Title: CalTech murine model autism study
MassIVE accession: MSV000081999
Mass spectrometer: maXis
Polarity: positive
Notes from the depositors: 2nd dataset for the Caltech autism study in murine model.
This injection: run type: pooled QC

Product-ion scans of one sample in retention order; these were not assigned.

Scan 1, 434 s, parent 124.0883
- 124.0880 | 100
- 81.0529 | 12
- 114.9095 | 8

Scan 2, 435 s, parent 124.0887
- 124.0884 | 100
- 106.0321 | 14
- 100.0357 | 13
- 120.9800 | 11

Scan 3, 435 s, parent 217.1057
- 217.1054 | 100
- 153.9367 | 13
- 83.0250 | 7
- 99.0791 | 7
- 173.9914 | 7
- 195.1290 | 7
- 212.9831 | 7
- 151.9381 | 6
- 126.9688 | 4

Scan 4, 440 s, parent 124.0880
- 124.0895 | 100
- 81.0604 | 22

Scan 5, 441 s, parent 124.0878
- 124.0881 | 100
- 115.9630 | 9
- 97.0766 | 8
- 80.0504 | 6

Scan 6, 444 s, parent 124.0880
- 124.0872 | 100
- 115.9645 | 11

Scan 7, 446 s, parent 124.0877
- 124.0892 | 100
- 115.9641 | 7
- 116.9710 | 6

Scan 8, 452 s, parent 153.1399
- 153.1406 | 100
- 138.3578 | 19
- 148.9824 | 5

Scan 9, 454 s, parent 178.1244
- 178.1242 | 100
- 119.0490 | 18
- 111.9183 | 9
- 135.9248 | 7
- 127.1199 | 6
- 91.0544 | 6
- 171.9503 | 5

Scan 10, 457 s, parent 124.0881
- 124.0891 | 100
- 115.9668 | 22

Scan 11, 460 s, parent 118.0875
- 118.0868 | 100
- 74.9508 | 4

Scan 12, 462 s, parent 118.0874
- 118.0874 | 100
- 76.9341 | 5
- 100.0759 | 4
